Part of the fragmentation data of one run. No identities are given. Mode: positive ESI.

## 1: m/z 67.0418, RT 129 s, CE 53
51.917 | 66
59.309 | 100

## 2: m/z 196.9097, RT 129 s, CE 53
57.476 | 72
63.010 | 62
63.459 | 60
78.656 | 65
80.402 | 57
92.003 | 100
97.699 | 62
113.963 | 67

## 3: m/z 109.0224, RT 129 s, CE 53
55.099 | 100
58.994 | 91
60.146 | 83
60.307 | 89
71.758 | 87
74.228 | 90
74.500 | 84
80.881 | 86

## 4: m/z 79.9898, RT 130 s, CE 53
66.659 | 96
71.388 | 100
71.906 | 98
71.944 | 99

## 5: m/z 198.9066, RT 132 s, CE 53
56.085 | 85
74.096 | 100
92.002 | 82
195.170 | 94

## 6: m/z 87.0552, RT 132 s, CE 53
81.968 | 6
87.055 | 100

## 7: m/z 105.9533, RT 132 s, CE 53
53.736 | 50
70.065 | 64
88.076 | 100
102.760 | 48
103.911 | 42

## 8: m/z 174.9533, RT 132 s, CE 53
53.058 | 45
74.917 | 55
92.004 | 100
153.877 | 57

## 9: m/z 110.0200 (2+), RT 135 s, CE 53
69.045 | 47
87.004 | 100
94.120 | 32
110.020 | 42
113.964 | 58
150.381 | 36
153.415 | 35
155.155 | 36
171.053 | 34

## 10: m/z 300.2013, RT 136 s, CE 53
89.060 | 60
92.004 | 40
235.763 | 14
283.175 | 100

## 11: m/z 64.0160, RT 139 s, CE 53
52.557 | 99
53.833 | 98
64.019 | 100

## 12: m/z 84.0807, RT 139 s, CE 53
56.050 | 100
84.081 | 79

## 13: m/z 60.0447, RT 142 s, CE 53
58.677 | 3
60.045 | 81
60.081 | 100

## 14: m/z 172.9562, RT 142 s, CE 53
50.923 | 70
56.073 | 69
85.923 | 71
97.067 | 100

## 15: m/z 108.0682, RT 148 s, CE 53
52.949 | 72
53.968 | 73
58.040 | 68
92.005 | 100

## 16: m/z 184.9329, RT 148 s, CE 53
54.180 | 77
54.589 | 69
69.748 | 92
165.677 | 100

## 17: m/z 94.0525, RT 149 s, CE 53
52.774 | 23
52.808 | 27
54.120 | 23
89.386 | 28
92.000 | 100
92.006 | 58

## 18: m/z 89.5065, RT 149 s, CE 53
70.886 | 46
72.016 | 60
72.045 | 100
72.948 | 55

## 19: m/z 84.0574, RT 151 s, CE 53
56.050 | 92
69.083 | 29
75.091 | 33
81.047 | 37
84.056 | 100

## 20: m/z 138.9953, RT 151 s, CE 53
87.072 | 30
98.060 | 100
111.884 | 29
121.040 | 53
131.085 | 29

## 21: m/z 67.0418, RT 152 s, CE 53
66.034 | 81
67.029 | 100

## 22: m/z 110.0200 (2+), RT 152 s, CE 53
63.269 | 46
64.769 | 46
83.060 | 80
87.004 | 100
98.512 | 80
106.508 | 49
112.547 | 49
113.964 | 64
142.884 | 57
155.716 | 51

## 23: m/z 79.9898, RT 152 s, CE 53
52.229 | 86
57.157 | 92
72.653 | 100

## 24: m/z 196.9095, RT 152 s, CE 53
56.552 | 68
63.273 | 72
72.937 | 96
83.046 | 75
164.224 | 100

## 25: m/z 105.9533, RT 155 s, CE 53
53.904 | 33
58.008 | 43
70.065 | 66
88.076 | 100
92.004 | 55

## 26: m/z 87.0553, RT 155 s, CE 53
52.104 | 7
67.075 | 7
87.055 | 100

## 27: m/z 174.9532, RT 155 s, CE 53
54.461 | 44
59.374 | 46
59.750 | 48
86.741 | 59
92.002 | 100
92.441 | 56
98.007 | 54
117.198 | 53
133.565 | 59

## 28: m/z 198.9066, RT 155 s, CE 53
65.089 | 75
74.096 | 100
88.056 | 75

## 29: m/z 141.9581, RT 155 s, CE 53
52.006 | 20
92.002 | 31
100.076 | 37
101.079 | 100

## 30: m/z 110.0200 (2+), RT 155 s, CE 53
56.140 | 7
60.069 | 7
66.180 | 7
70.934 | 7
71.013 | 30
71.060 | 26
112.039 | 100
112.087 | 19
132.361 | 8
197.574 | 8

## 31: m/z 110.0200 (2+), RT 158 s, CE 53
68.865 | 34
69.045 | 100
87.004 | 94
98.512 | 86
110.020 | 47
113.964 | 87
115.411 | 41
159.208 | 39

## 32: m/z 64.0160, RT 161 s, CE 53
59.503 | 46
61.702 | 42
64.019 | 100

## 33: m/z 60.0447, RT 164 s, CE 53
60.045 | 77
60.081 | 100
60.506 | 2

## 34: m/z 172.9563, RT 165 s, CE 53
55.196 | 59
76.656 | 58
78.598 | 68
90.903 | 100
100.365 | 69
109.859 | 69
115.714 | 71

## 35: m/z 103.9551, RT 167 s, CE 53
58.065 | 49
60.081 | 72
86.060 | 39
92.003 | 100

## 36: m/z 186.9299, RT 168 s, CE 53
62.929 | 100
63.785 | 21
63.808 | 21
65.901 | 21
100.841 | 20
121.967 | 44
127.371 | 25
161.239 | 22

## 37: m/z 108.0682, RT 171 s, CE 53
63.939 | 54
88.081 | 53
91.920 | 59
92.005 | 100

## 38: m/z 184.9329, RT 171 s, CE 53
53.644 | 90
55.913 | 90
69.797 | 87
71.131 | 91
95.899 | 87
101.298 | 86
101.628 | 90
110.589 | 98
124.640 | 95
179.362 | 100

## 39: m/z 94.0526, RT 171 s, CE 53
52.019 | 34
66.034 | 41
91.999 | 61
92.005 | 100

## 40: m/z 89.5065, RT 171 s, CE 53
72.044 | 65
72.081 | 100
78.111 | 66

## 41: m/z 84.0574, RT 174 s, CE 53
56.050 | 91
84.056 | 100

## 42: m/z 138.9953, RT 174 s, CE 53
58.026 | 29
59.042 | 27
67.085 | 31
93.045 | 33
95.061 | 39
96.068 | 52
98.060 | 100
121.040 | 67

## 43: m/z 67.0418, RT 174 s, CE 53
56.044 | 92
61.277 | 100

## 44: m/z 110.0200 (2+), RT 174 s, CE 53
69.045 | 86
75.729 | 81
83.060 | 82
87.004 | 100
98.512 | 100
104.578 | 81
113.964 | 89
126.998 | 82
173.953 | 80
185.315 | 81

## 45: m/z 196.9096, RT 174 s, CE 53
54.271 | 74
72.937 | 100
79.515 | 90
86.438 | 81
94.518 | 86
170.969 | 89

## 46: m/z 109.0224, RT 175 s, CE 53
50.042 | 76
53.133 | 83
53.637 | 73
68.864 | 100
74.033 | 83
86.746 | 90

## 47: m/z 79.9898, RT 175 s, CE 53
50.418 | 100
52.318 | 98

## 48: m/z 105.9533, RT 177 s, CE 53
52.146 | 36
64.302 | 44
65.222 | 43
70.065 | 58
84.637 | 45
88.076 | 100
92.002 | 71
104.207 | 43

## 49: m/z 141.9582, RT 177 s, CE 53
84.872 | 23
92.006 | 26
100.043 | 25
100.076 | 37
101.079 | 100

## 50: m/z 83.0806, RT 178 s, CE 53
60.956 | 98
61.009 | 94
61.906 | 100

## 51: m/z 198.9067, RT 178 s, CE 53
57.587 | 72
148.738 | 100
162.095 | 95

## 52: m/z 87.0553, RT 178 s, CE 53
50.885 | 7
65.601 | 9
87.055 | 100

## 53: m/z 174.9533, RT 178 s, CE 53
55.152 | 54
65.343 | 62
74.027 | 74
75.434 | 59
76.036 | 61
92.003 | 100

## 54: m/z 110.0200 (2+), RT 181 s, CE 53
69.045 | 67
87.004 | 100
97.831 | 44
98.512 | 72
113.963 | 71
119.899 | 45
130.882 | 39
139.576 | 51
204.049 | 40
208.949 | 40

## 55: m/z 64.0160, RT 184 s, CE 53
64.019 | 100

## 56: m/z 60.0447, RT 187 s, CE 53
53.424 | 3
60.045 | 100

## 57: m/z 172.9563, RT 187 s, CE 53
58.337 | 42
64.861 | 47
76.652 | 42
92.001 | 100
96.837 | 50
107.230 | 51
124.120 | 48
150.284 | 52

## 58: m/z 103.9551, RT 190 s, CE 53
58.065 | 53
60.081 | 100
86.060 | 16
91.013 | 12

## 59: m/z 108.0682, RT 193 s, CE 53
59.010 | 50
70.890 | 60
92.004 | 100
103.998 | 61

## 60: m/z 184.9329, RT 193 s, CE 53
59.192 | 75
68.299 | 95
71.140 | 100
73.766 | 81
77.125 | 84
123.932 | 96
173.578 | 96
181.444 | 83

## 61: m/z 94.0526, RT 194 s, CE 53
52.018 | 100
53.026 | 75
62.962 | 78

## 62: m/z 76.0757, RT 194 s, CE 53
58.065 | 100
65.737 | 17

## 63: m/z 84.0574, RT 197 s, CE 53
56.050 | 100
68.308 | 46

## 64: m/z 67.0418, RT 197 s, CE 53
53.412 | 92
54.611 | 100
56.105 | 100
57.042 | 92

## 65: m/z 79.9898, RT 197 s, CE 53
60.968 | 82
66.140 | 100
66.162 | 99
72.875 | 96

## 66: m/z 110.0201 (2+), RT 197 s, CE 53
56.050 | 71
65.070 | 64
69.045 | 100
74.692 | 61
82.052 | 64
87.004 | 62
92.002 | 88
127.506 | 58
186.836 | 64
199.600 | 63

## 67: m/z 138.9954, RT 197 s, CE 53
57.045 | 34
80.063 | 27
92.002 | 63
93.045 | 40
95.061 | 53
98.060 | 100
121.040 | 65

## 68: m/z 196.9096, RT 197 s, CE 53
50.712 | 69
53.734 | 71
62.530 | 81
72.174 | 83
72.937 | 100
74.994 | 87
80.159 | 99
80.578 | 82
84.005 | 96

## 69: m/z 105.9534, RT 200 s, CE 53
55.169 | 54
61.611 | 65
64.364 | 59
65.565 | 53
70.065 | 100
78.579 | 63
84.643 | 73
88.076 | 87

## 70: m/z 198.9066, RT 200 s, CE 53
51.245 | 69
56.432 | 78
56.672 | 72
64.255 | 70
73.895 | 74
74.097 | 100
79.463 | 70
87.115 | 83
112.508 | 90
119.515 | 86

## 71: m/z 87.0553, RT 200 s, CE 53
50.718 | 6
55.364 | 7
56.297 | 8
66.583 | 7
87.055 | 100

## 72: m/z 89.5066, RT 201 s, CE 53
72.044 | 63
72.081 | 100
74.023 | 52

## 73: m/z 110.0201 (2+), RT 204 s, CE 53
64.784 | 58
68.360 | 49
69.045 | 100
92.004 | 61
113.964 | 80

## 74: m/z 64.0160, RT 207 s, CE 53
64.018 | 100

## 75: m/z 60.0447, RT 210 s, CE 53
60.045 | 75
60.081 | 100

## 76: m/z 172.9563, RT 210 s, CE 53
51.840 | 36
64.836 | 43
83.413 | 42
92.002 | 100
107.295 | 54
170.791 | 42

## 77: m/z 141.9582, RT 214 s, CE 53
92.076 | 22
100.076 | 34
101.036 | 22
101.079 | 100

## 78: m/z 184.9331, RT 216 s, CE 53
83.214 | 77
86.381 | 87
104.781 | 86
114.347 | 73
153.930 | 100

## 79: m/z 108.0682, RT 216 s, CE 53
56.221 | 83
58.791 | 80
76.864 | 92
92.003 | 100
96.109 | 86

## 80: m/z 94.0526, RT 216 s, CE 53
52.019 | 33
60.982 | 28
66.967 | 29
92.000 | 100
92.006 | 57

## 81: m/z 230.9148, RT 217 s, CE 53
54.899 | 63
57.927 | 50
58.065 | 100
92.002 | 89
100.093 | 76

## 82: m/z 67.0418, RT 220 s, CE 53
50.221 | 100

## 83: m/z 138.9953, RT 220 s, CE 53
98.060 | 100
121.039 | 40

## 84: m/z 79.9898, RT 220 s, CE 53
50.388 | 74
55.331 | 100
61.880 | 78
70.117 | 84
72.126 | 94

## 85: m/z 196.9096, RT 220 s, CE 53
54.454 | 80
68.325 | 100
97.815 | 98

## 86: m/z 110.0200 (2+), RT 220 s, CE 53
63.037 | 73
87.004 | 94
92.004 | 90
113.964 | 89
116.417 | 79
119.573 | 89
123.695 | 78
124.265 | 100
153.060 | 91
153.197 | 99

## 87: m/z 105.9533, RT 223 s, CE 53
70.065 | 62
74.020 | 44
88.075 | 100

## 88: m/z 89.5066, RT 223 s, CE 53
62.062 | 51
72.045 | 100

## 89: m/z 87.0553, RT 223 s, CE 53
53.424 | 10
58.475 | 9
81.192 | 12
87.055 | 100

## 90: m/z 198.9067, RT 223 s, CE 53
74.097 | 39
92.000 | 100
92.006 | 74
158.154 | 62
189.121 | 41
195.144 | 49

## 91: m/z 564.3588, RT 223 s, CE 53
85.866 | 13
89.060 | 27
91.999 | 27
92.005 | 42
247.728 | 15
375.650 | 14
547.330 | 30
564.361 | 100

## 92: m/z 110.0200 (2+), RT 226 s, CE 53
60.285 | 37
69.045 | 100
85.053 | 56
90.435 | 43
98.512 | 45
111.543 | 40
113.964 | 66
116.060 | 42
127.761 | 44
131.063 | 42

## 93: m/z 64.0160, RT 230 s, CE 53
50.828 | 50
58.469 | 50
64.018 | 100

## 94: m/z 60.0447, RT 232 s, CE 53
53.468 | 3
60.045 | 100

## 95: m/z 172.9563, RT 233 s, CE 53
51.929 | 31
90.904 | 45
92.002 | 100

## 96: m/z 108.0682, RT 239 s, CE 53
54.052 | 77
61.025 | 90
61.895 | 100

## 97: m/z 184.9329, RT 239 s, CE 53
55.529 | 87
65.495 | 90
67.449 | 83
69.751 | 79
93.360 | 100
140.628 | 87

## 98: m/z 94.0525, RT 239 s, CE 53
52.018 | 100
53.441 | 72
54.536 | 79
56.779 | 76
65.700 | 85
73.510 | 85
90.814 | 91
92.005 | 100

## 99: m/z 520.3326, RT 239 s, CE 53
60.084 | 6
65.038 | 7
89.060 | 36
92.004 | 20
152.139 | 8
315.680 | 8
503.304 | 44
504.581 | 9
520.333 | 100

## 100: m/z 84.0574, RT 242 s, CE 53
56.050 | 100
63.901 | 50
84.056 | 93

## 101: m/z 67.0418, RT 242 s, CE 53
66.034 | 83
67.029 | 100

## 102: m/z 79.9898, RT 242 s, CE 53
52.213 | 100
53.716 | 77
54.006 | 91
54.537 | 85

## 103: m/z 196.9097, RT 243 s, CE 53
61.473 | 51
65.262 | 62
74.467 | 48
74.532 | 52
80.568 | 55
83.845 | 59
87.063 | 56
92.001 | 100
96.907 | 61

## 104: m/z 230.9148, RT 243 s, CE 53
52.015 | 100
54.881 | 81
58.358 | 82
70.701 | 86
73.483 | 92
87.677 | 81
118.812 | 88
127.755 | 100
167.343 | 97
199.857 | 95

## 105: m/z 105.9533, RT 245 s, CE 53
71.507 | 59
80.788 | 53
88.076 | 62
92.003 | 100
94.717 | 69
96.926 | 58

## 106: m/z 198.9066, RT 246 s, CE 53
74.096 | 100
149.083 | 63
167.162 | 52
188.836 | 55

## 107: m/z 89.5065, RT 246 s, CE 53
63.221 | 40
72.044 | 100
72.081 | 70

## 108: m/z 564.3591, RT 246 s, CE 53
92.003 | 13
170.194 | 12
173.969 | 13
301.270 | 12
454.366 | 13
547.332 | 34
564.362 | 100

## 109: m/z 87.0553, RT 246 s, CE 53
70.066 | 10
83.917 | 9
87.055 | 100

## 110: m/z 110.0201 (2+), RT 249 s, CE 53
66.709 | 34
69.045 | 100
77.114 | 37
90.890 | 38
98.512 | 46
107.518 | 43
113.964 | 40
139.457 | 38
151.709 | 37
198.380 | 35

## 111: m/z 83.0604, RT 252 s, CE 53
64.341 | 19
83.060 | 100

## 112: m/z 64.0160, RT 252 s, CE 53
53.372 | 37
54.575 | 44
64.018 | 100

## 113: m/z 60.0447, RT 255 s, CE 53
51.898 | 3
56.918 | 2
58.301 | 3
60.045 | 100

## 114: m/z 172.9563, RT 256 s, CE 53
52.995 | 44
92.003 | 100
110.947 | 52
156.967 | 59

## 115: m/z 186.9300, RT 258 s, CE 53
57.141 | 14
62.929 | 100
71.115 | 15
76.224 | 13
95.253 | 14
97.704 | 17
105.598 | 15
121.966 | 40
144.982 | 23
158.564 | 17

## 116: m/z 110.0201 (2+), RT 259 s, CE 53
54.059 | 63
59.156 | 71
67.605 | 64
69.045 | 85
83.061 | 100
86.893 | 59
99.729 | 60
103.137 | 60
123.823 | 61
200.411 | 84

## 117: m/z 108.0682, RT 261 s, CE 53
52.490 | 81
68.158 | 91
86.724 | 85
92.636 | 100

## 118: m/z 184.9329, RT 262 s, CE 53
59.870 | 82
69.198 | 83
70.368 | 100
79.201 | 85
178.118 | 91

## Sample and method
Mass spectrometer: Thermo Q Exactive Orbitrap
Sample: run type: blank
Project: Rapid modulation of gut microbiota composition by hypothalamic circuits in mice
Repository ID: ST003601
